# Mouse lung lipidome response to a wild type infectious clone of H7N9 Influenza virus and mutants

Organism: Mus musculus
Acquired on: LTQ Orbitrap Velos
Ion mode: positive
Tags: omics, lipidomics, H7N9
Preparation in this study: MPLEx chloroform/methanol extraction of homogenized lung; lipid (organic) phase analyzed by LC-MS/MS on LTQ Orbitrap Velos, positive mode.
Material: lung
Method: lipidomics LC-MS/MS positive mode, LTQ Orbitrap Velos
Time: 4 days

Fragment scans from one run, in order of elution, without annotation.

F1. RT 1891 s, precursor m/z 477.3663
460.3700(65); 459.3823(100); 444.3211(8); 435.3329(9)
432.1364(25); 421.3125(15); 419.4394(23); 417.3451(12)
415.3719(8); 414.4248(14); 403.3660(8); 396.0921(7)
365.0191(8); 363.3285(9); 341.3387(15); 329.3049(7)
285.1842(7); 222.2438(11)

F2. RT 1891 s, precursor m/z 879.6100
792.4551(27); 662.4014(4); 555.3538(10); 499.2972(9)
471.2314(5); 394.1695(4); 366.1859(7); 365.1889(21)
364.1844(21); 338.1973(11); 337.1935(46); 336.1903(44)
283.0174(22); 221.1800(13); 220.1763(70); 219.1732(100)
184.0721(13); 163.1111(14)

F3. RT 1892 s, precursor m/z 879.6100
793.5647(75); 792.6071(55); 690.5181(36); 634.4690(54)
633.5459(30); 619.6429(33); 578.3014(100); 577.3075(79)
576.3748(48); 559.3688(34); 472.2263(52); 471.2476(76)
470.2413(46); 397.2261(38); 396.3032(32); 364.2461(33)
220.1875(33); 219.1359(48)

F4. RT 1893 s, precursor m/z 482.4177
465.4126(53); 464.3502(37); 450.4266(4); 439.3044(3)
438.0650(5); 437.3028(47); 424.3782(5); 422.4655(6)
419.2774(73); 391.0860(4); 365.3786(4); 352.2136(3)
341.3600(4); 325.1862(3); 210.0983(3); 134.9792(100)
117.1114(3); 109.0497(4)

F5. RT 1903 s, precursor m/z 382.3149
365.3544(18); 364.4243(38); 347.3305(5); 346.4250(7)
340.2321(3); 337.2472(36); 336.3461(4); 334.0336(3)
326.3150(3); 325.1474(2); 323.2050(5); 322.2776(4)
319.3596(6); 308.2902(3); 270.2647(3); 175.0083(53)
115.0657(2); 103.0751(100)

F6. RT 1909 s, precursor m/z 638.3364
582.2429(100); 581.2390(18); 526.1810(37); 525.1780(12)
470.1183(3); 469.1140(2); 394.0879(9); 393.0843(10)
338.0264(2); 337.0228(6); 184.0724(4)

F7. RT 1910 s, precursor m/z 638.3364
621.3851(21); 620.4370(7); 593.5370(8); 583.2626(5)
582.2727(100); 581.2333(17); 575.5840(6); 526.2670(3)
453.4017(4); 431.0371(4)

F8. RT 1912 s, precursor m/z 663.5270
646.5532(6); 645.5566(38); 627.8255(5); 617.5876(5)
607.4380(100); 605.5689(9); 604.4371(4); 603.5179(18)
589.5442(6); 578.0024(5); 576.4487(6); 575.4307(5)
565.5471(10); 551.4586(22); 547.5057(6); 478.5773(12)
469.4611(5); 424.2164(4)

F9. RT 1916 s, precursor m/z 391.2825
373.4061(5); 279.1227(100); 261.1282(16); 166.9745(18)
148.9181(86); 113.0786(33); 71.0537(11)

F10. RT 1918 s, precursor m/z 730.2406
712.5546(8); 670.4469(8); 667.0602(36); 651.2085(5)
589.5729(6); 545.4586(4); 519.1310(11); 445.0865(90)
430.0560(4); 429.0862(100); 371.0282(63); 355.0124(37)
340.9814(5); 297.0248(14); 281.0078(10); 222.9819(18)
206.9920(6); 184.0664(10)

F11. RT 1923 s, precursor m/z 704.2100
686.5226(36); 669.1746(78); 521.3932(12); 519.4390(10)
447.1540(46); 446.1194(18); 445.1763(28); 431.1975(23)
430.2115(23); 429.0514(12); 373.0496(22); 372.1438(11)
371.1709(19); 356.1449(12); 355.0596(15); 225.0775(14)
185.0367(10); 184.0011(100)

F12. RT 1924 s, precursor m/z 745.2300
728.5160(37); 727.6078(100); 726.6400(44); 687.5431(33)
686.5222(42); 685.6788(58); 683.5991(24); 656.6259(20)
647.5933(25); 646.7824(19); 613.6287(20); 604.6938(41)
603.6062(22); 561.5377(21); 560.4808(26); 479.4412(18)
360.4204(19); 184.0878(79)

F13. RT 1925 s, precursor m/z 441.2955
424.3291(27); 423.3281(100); 396.3627(49); 395.3485(24)
385.3247(22); 383.2009(22); 381.2357(43); 378.2839(21)
329.2275(26); 315.1730(75); 311.1799(16); 301.2688(19)
287.2212(28); 283.2159(80); 269.2277(44); 267.2951(28)
128.9886(25); 125.0059(15)

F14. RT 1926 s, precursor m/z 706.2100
689.5721(4); 688.5814(14); 687.6426(6); 671.1741(9)
661.6743(2); 565.5051(2); 521.3799(6); 449.2357(4)
447.1309(4); 431.1053(3); 364.3767(2); 183.9810(100)

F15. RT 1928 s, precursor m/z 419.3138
401.4351(3); 307.1729(4); 293.1493(20); 289.1360(22)
279.1614(7); 275.0788(100); 261.0811(24); 149.0060(6)
141.0658(16); 127.0571(68); 113.1283(13); 85.1115(23)
71.1037(12)

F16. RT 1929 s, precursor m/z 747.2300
730.4337(5); 729.5482(12); 728.6975(12); 689.6173(2)
688.5878(3); 687.5721(3); 686.6991(2); 649.5837(8)
648.6287(2); 617.5299(4); 606.5636(6); 603.4409(7)
573.4041(2); 564.6005(3); 463.3052(6); 184.9945(8)
183.9896(100)

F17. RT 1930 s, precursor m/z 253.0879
236.0661(6); 235.1886(100); 225.1656(6); 217.2259(19)
211.0200(82); 207.2322(20); 197.1319(12); 195.0322(61)
193.1628(15); 175.0299(6); 169.0643(7); 153.0792(5)
139.1578(5); 137.1751(4); 123.1090(4); 121.1190(4)
111.1477(4); 59.0697(30)

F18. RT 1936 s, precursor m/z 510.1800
461.1647(100); 460.5016(5); 239.0262(13); 238.0016(5)
237.0078(13)

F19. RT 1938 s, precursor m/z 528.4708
520.1127(12); 519.3304(11); 512.4434(12); 511.4777(83)
510.4657(100); 493.5807(16); 483.3858(93); 470.4098(47)
465.3232(92); 455.4524(13); 451.2107(22); 447.4393(41)
433.6604(11); 423.3651(11); 411.3448(16); 398.3036(11)
374.2106(11); 153.1157(10)

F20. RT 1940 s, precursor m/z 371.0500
355.0456(100); 353.0865(15); 352.3314(4); 328.9515(65)
325.2661(3); 313.0496(2); 310.9353(8); 294.9449(8)
259.1072(27); 241.1222(8); 237.0104(2); 194.9685(15)
161.0081(3); 147.0448(8); 128.9554(8); 110.9868(2)

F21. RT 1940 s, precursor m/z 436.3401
383.1589(4); 376.2881(14); 348.7697(4); 324.2305(49)
257.9558(4); 241.8807(4); 185.8216(4); 149.0222(19)
124.1174(4); 121.1014(5); 100.1117(100); 98.9838(27)

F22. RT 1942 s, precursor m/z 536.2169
415.0344(43); 359.0268(16); 355.0689(3); 344.9746(23)
341.0161(10); 326.9643(5); 299.0604(100); 281.0497(73)
239.0943(6); 237.0769(2); 225.0411(3); 223.0623(9)
221.0828(12); 167.0544(14); 149.0441(56); 147.0647(3)

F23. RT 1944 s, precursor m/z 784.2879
767.7186(5); 766.6740(21); 765.5978(6); 752.7651(5)
725.5515(28); 724.6239(23); 697.5490(18); 686.4983(5)
643.5328(23); 642.6754(6); 600.5443(7); 599.5031(100)
577.6207(10); 421.3587(9); 364.3096(8); 207.9735(11)
185.0480(9); 184.0642(51)

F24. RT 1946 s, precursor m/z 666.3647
621.3071(100); 565.2455(10); 509.1819(41); 453.1204(9)
433.1523(5); 335.1752(9); 279.1129(9); 271.2045(7)
223.0508(3); 215.1426(3); 184.0723(4); 109.1007(2)

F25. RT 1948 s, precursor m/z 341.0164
326.0249(13); 325.0747(11); 324.2950(18); 323.3027(100)
322.3379(12); 305.2954(44); 299.3152(7); 295.2678(3)
285.2324(5); 281.2143(17); 270.2438(4); 267.1226(4)
256.2611(4); 239.2572(4); 137.1015(5); 123.0407(3)
96.9745(4); 85.1129(4)

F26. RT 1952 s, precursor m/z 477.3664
460.2065(44); 459.3693(100); 441.3791(10); 435.3300(10)
432.2965(53); 431.4698(8); 421.2327(13); 419.2656(22)
417.3175(18); 414.2925(13); 403.2391(16); 395.0597(6)
377.3201(14); 369.2040(6); 341.2907(21); 327.1046(7)
324.3214(6); 123.0536(11)

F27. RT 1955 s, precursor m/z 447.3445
431.1161(100); 430.2635(10); 429.3951(16); 411.4108(3)
402.3257(4); 391.2852(4); 387.2596(3); 384.2892(5)
343.0884(6); 342.1349(3); 341.2737(5); 307.1751(41)
289.1501(98); 195.1442(5); 166.9908(3); 148.9915(7)
141.8846(3); 141.0616(75)

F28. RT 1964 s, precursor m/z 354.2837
337.2848(31); 336.3915(11); 309.2850(2); 267.0830(5)
175.1000(68); 103.0817(100)

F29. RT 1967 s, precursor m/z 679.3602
662.5894(58); 661.5696(100); 643.7371(22); 634.4753(31)
623.4611(17); 621.4996(16); 619.6036(36); 615.6467(24)
602.5364(66); 584.4286(18); 538.4424(25); 494.4395(16)
331.1729(14); 318.2491(38); 317.2698(58); 300.1906(45)
299.2249(36); 184.0594(22)

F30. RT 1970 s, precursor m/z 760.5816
743.6454(3); 742.7174(11); 704.5233(2); 619.5483(4)
575.5092(22); 505.1877(12); 504.1366(4); 503.1202(4)
496.3882(2); 431.1259(5); 430.3223(5); 429.0716(3)
282.9715(7); 282.0480(5); 281.0225(6); 184.9732(4)
183.9747(100)

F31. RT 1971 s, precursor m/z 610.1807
425.3236(3); 418.9940(6); 415.0349(10); 400.9829(12)
355.0683(100); 344.9745(5); 299.0605(19); 285.0084(32)
281.0499(14); 266.9979(4); 239.0939(16); 225.0413(2)
221.0833(26); 184.0721(3); 167.0545(3); 149.0442(16)

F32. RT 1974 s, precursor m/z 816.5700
799.6888(5); 798.6238(44); 797.7812(2); 780.7111(3)
756.7496(2); 756.0466(2); 739.5747(3); 678.6083(3)
675.6553(7); 657.6450(2); 644.6070(4); 639.6407(2)
631.6394(100); 630.6572(6); 629.6124(5); 505.3740(2)
335.0830(2); 183.9905(22)

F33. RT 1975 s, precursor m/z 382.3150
365.3163(12); 364.3084(43); 354.2935(2); 347.3738(5)
346.3773(7); 338.2906(3); 337.3047(31); 336.4027(4)
326.1579(3); 323.7403(5); 322.2549(7); 319.2206(4)
284.2238(4); 266.2375(2); 221.1673(2); 175.0745(57)
103.0900(100)

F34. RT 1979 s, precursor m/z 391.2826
373.3071(8); 279.0953(97); 260.9636(27); 166.9593(21)
148.9310(100); 113.0703(31); 71.0759(11)

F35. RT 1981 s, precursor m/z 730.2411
713.6240(11); 712.3638(34); 671.7981(8); 670.6335(15)
667.3113(15); 632.5304(8); 589.5009(100); 545.4919(14)
519.1457(10); 445.0921(51); 429.0513(54); 392.3268(8)
371.0682(25); 355.1464(14); 297.0050(6); 223.0854(7)
207.0166(6); 183.9779(54)

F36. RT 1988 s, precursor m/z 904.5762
887.7637(40); 886.6377(66); 872.6708(13); 854.7589(11)
845.7252(22); 844.6232(11); 818.5261(27); 817.5934(100)
816.5273(40); 763.6852(8); 719.6589(14); 718.9202(14)
701.6908(8); 645.5338(22); 644.6801(12); 621.3486(9)
605.6907(8); 599.5469(44)

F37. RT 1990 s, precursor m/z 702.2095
685.5860(70); 684.3168(100); 667.0494(11); 656.6747(11)
644.5703(16); 643.5604(21); 638.5413(13); 626.5869(31)
615.4668(16); 614.6256(12); 613.9583(13); 604.6400(13)
561.4974(15); 517.4443(32); 493.5123(13); 445.2414(14)
364.2827(31); 183.9606(14)

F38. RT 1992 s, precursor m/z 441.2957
441.2987(100); 424.4110(8); 423.3235(28); 397.2982(4)
396.3513(8); 385.3153(26); 384.4132(4); 381.2250(10)
327.2796(7); 315.2071(10); 311.2644(5); 301.2249(5)
287.2639(6); 283.2286(14); 269.2044(14); 267.3003(8)
129.0625(5); 125.0954(6)

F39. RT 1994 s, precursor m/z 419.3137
401.3374(3); 307.1719(5); 293.1335(19); 289.0512(22)
279.1002(2); 275.0964(100); 261.0952(21); 148.9608(12)
141.0715(12); 127.0220(49); 113.0473(8); 85.1170(14)

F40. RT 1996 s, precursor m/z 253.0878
235.1359(100); 225.2658(4); 217.1214(18); 210.9552(97)
207.1178(9); 197.1911(5); 194.9725(74); 192.9669(25)
177.0918(6); 175.1617(5); 169.0072(4); 141.1204(3)
137.0718(5); 123.1141(5); 113.1074(7); 111.1430(8)
109.0746(4); 97.0812(7)

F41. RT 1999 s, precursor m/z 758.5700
741.6168(4); 740.5667(14); 699.5999(15); 698.6501(4)
617.5433(8); 573.5656(5); 504.1543(6); 503.1283(37)
430.1684(4); 429.0761(19); 415.0916(4); 395.3108(2)
355.0462(7); 341.0144(8); 299.0293(2); 281.9910(3)
281.0230(30); 184.0114(100)

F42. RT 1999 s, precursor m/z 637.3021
637.3015(15); 581.2402(100); 525.1777(52); 469.1148(7)
393.0851(21); 337.0225(11); 239.0470(3); 184.0723(3)
147.1160(3)

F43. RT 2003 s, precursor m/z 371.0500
355.0739(100); 353.1241(29); 352.2129(4); 329.0202(87)
325.3237(6); 315.2951(2); 314.1695(11); 311.0422(10)
294.9496(12); 283.0356(4); 268.9432(4); 268.2554(2)
259.1490(33); 241.1234(10); 194.9854(19); 147.0140(11)
128.9644(11); 110.9643(2)

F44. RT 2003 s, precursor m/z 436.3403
418.2623(4); 404.8149(4); 339.0078(3); 324.2303(14)
274.9337(4); 229.2834(3); 210.9504(5); 206.8185(4)
177.7810(3); 167.0333(5); 167.0010(4); 149.0226(21)
123.0799(4); 115.0266(3); 100.1117(100); 98.9839(31)
97.1010(3)

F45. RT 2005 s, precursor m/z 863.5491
792.8921(5); 776.5205(16); 680.5632(9); 678.5477(27)
656.5669(16); 569.9096(6); 501.9798(5); 469.0358(5)
255.0121(5); 231.2908(6); 209.0004(6); 207.9969(100)
198.9742(5); 184.0722(16); 120.9655(22); 120.0403(5)

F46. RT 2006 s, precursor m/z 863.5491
846.7328(9); 845.6610(29); 815.0630(9); 805.6189(19)
804.5743(49); 803.5710(8); 789.6179(10); 786.6515(8)
776.5559(63); 775.6439(8); 722.6492(7); 690.5636(8)
678.6946(100); 677.7500(7); 673.6799(8); 660.6263(7)
656.6643(12); 208.1138(11)

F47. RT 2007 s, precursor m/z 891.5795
874.7050(13); 873.6449(26); 861.6298(100); 859.7531(9)
855.6494(11); 833.6279(13); 831.8162(14); 806.4556(9)
805.5718(10); 804.6921(24); 803.5468(8); 706.6316(42)
647.5537(15); 624.5747(81); 608.3092(10); 607.2628(10)
579.4031(8); 219.2132(9)

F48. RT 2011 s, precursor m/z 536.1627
415.0351(41); 359.0273(17); 355.0691(2); 344.9748(22)
341.0168(9); 326.9649(5); 299.0606(100); 281.0500(71)
239.0938(6); 225.0411(4); 223.0625(11); 221.0834(12)
167.0547(13); 149.0442(55); 147.0651(3)

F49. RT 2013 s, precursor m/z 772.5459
755.6505(2); 754.5614(14); 713.5302(12); 712.4551(3)
674.6379(4); 631.5634(5); 589.5579(5); 516.3579(2)
496.4157(4); 341.3480(2); 183.9595(100)

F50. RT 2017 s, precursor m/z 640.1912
623.4036(38); 622.5455(65); 621.4687(37); 605.5714(13)
595.5891(25); 594.9274(42); 584.3222(39); 583.1520(100)
577.5216(40); 576.4918(20); 559.5287(17); 502.9761(14)
455.3449(60); 371.1689(26); 355.0795(23); 341.2208(19)
297.0511(49); 281.0510(37)

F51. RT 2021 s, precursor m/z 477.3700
460.2348(70); 459.3616(50); 445.3548(3); 444.1207(3)
441.5196(11); 433.1613(6); 432.3572(100); 431.3476(15)
420.2732(3); 419.4106(7); 417.3383(7); 403.2387(4)
396.2980(4); 370.2109(10); 369.1888(5); 341.3566(3)
329.2912(4); 295.1888(4)

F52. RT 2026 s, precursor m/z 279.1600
262.1581(4); 261.2250(29); 243.2294(8); 237.2694(2)
234.2457(2); 233.1950(4); 223.1054(3); 221.1590(4)
219.1357(2); 205.9936(2); 204.9994(100); 203.0993(3)
166.9550(10); 148.9464(23)

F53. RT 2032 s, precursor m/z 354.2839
337.2526(39); 336.3717(13); 309.0558(4); 267.1121(5)
175.0183(79); 103.0537(100)

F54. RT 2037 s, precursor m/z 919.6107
901.7075(100); 861.6274(38); 859.8064(30); 856.7926(40)
845.5946(73); 834.6207(25); 832.6326(84); 783.7424(22)
770.5892(52); 765.6366(20); 757.7250(75); 755.6439(41)
701.6180(19); 634.2682(40); 618.6484(25); 547.5371(26)
375.3331(28); 317.3091(21)

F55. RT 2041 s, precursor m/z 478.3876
462.2860(4); 461.4678(10); 434.3563(100); 433.2627(13)
423.3383(2); 419.3874(2)

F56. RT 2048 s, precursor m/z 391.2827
374.2285(3); 373.2904(11); 279.7272(5); 279.1237(98)
260.9965(27); 167.0027(27); 148.9839(100); 113.0985(37)

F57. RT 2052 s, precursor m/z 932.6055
915.3475(21); 914.6925(71); 900.6035(23); 896.5872(33)
887.9014(24); 872.6647(26); 851.8181(28); 847.7145(39)
845.6338(100); 841.7166(20); 814.6388(40); 813.4960(68)
802.6699(20); 756.7002(23); 648.4346(29); 497.1123(40)
414.3718(20); 287.0143(23)

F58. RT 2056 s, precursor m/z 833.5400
746.4742(48); 745.4656(12); 650.5813(14); 648.5045(24)
367.1941(7); 360.0212(10); 356.0703(22); 355.0673(38)
299.0595(19); 286.0077(7); 285.0103(9); 239.0919(8)
221.0830(22); 207.9985(10); 185.0761(9); 184.0722(100)
149.0446(20); 124.9993(7)

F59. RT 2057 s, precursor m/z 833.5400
816.7870(4); 815.6036(12); 814.9825(5); 783.7087(6)
774.6654(8); 773.6112(8); 747.5369(41); 746.6459(20)
745.6454(9); 736.6891(4); 649.6339(18); 648.5657(100)
647.5989(15); 503.2121(16); 357.1267(6); 356.1405(12)
355.1457(18); 281.0434(4)

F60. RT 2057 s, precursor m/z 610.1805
425.3249(2); 418.9943(9); 415.0350(9); 400.9832(12)
355.0684(100); 344.9749(6); 299.0604(22); 285.0084(37)
281.0498(17); 266.9979(5); 239.0937(16); 225.0421(2)
221.0833(33); 184.0720(2); 167.0548(5); 149.0442(19)
